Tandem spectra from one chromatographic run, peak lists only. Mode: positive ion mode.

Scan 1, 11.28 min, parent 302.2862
103.098 12
104.135 34
131.132 24
132.106 100
158.155 14
173.137 13
183.149 23
201.142 98
202.164 43
246.290 20

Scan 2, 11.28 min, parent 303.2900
104.137 35
131.131 28
132.104 100
133.089 10
158.134 17
176.139 12
183.141 13
201.116 60
202.128 38
246.266 9

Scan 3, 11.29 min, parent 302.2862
103.106 13
104.112 36
131.129 25
132.124 100
158.149 16
176.173 12
183.181 21
201.155 88
202.168 40
246.299 16

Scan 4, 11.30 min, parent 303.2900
104.116 35
131.143 26
132.109 100
133.101 11
158.161 16
176.141 12
183.127 13
201.152 51
202.146 37
246.259 9

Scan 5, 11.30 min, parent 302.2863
103.084 13
104.100 35
131.153 27
132.093 100
158.145 16
176.135 12
183.143 16
201.144 73
202.129 35
246.294 15

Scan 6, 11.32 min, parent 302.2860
103.056 15
104.080 34
131.120 29
132.074 100
158.134 17
176.131 13
183.131 16
201.134 71
202.119 35
246.241 13

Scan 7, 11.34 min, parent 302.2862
103.102 14
104.138 36
131.128 29
132.109 100
158.172 18
176.160 13
183.152 16
201.159 78
202.183 39
246.307 17

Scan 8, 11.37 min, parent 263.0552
151.092 7
163.130 10
189.201 7
203.036 10
207.157 8
217.178 16
231.239 16
235.160 15
245.180 100
247.061 13

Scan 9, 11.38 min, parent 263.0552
179.144 10
203.094 13
207.153 19
217.164 22
219.097 14
221.242 16
231.167 22
235.078 30
245.248 100
247.060 10

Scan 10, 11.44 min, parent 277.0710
149.053 30
217.131 21
221.200 19
231.199 28
233.174 18
235.257 31
241.244 24
245.152 38
249.286 15
259.272 100

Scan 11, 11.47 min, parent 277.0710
149.046 27
217.248 16
221.173 18
231.185 28
233.170 20
235.204 34
241.253 16
245.156 33
249.264 22
259.266 100

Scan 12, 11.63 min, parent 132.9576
87.056 7
88.111 5
88.981 89
90.011 3
91.050 5
101.027 100
105.107 22
119.057 3

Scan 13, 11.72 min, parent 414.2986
175.171 5
201.177 5
215.211 7
229.221 5
238.171 4
243.237 7
321.356 30
332.302 5
339.377 100
396.382 11

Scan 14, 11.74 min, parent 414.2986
189.151 4
201.198 5
215.214 7
229.204 6
238.202 4
243.256 8
321.356 32
332.302 5
339.361 100
396.381 11

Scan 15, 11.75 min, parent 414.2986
158.124 5
175.179 5
201.175 6
215.217 8
229.235 7
238.186 5
243.260 9
321.366 38
339.354 100
396.381 13

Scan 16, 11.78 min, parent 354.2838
103.082 100
175.087 82
337.184 26

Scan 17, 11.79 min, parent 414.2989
189.181 5
201.190 6
215.210 9
229.192 8
238.204 5
243.264 10
321.371 38
332.322 6
339.329 100
396.394 11

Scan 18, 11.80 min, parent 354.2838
103.099 100
175.085 89
336.716 6
337.350 20

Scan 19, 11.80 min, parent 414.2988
201.230 5
203.236 5
215.249 8
229.262 8
238.275 5
252.273 5
278.327 6
332.364 5
339.378 100
396.428 10

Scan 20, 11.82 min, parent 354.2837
103.125 100
175.107 87
336.174 2
337.316 24

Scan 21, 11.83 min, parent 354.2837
103.085 100
175.113 90
337.166 25

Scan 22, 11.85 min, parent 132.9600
88.081 4
89.001 79
90.042 3
101.023 100
105.038 14
119.103 3

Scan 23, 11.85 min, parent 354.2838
103.065 100
175.108 93
337.331 24

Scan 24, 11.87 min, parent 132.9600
87.073 5
88.097 3
88.985 58
91.091 2
101.010 100

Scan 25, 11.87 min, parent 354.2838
103.097 100
163.204 2
175.121 89
336.200 3
337.301 27

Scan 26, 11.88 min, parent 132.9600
87.083 7
88.998 62
90.113 3
101.031 100
105.110 16

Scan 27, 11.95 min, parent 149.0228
85.036 4
93.099 15
106.119 2
107.081 10
117.008 100
119.083 16
121.075 65
131.114 4
135.106 3
144.904 2

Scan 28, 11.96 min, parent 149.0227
85.121 5
93.114 15
107.148 19
116.976 100
119.091 21
121.136 88
122.035 6
131.135 6
132.157 5
135.107 7

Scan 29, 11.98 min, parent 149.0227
84.989 7
107.116 20
116.976 100
118.968 17
120.103 5
121.066 86
127.106 4
129.082 4
131.110 11

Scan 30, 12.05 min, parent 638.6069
283.805 100
285.192 7
312.154 60

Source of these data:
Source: Homo sapiens
MS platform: LTQ Orbitrap Velos (Thermo Scientific)
Study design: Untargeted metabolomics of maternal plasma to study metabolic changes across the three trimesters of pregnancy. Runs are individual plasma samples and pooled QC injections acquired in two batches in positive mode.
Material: maternal plasma
Data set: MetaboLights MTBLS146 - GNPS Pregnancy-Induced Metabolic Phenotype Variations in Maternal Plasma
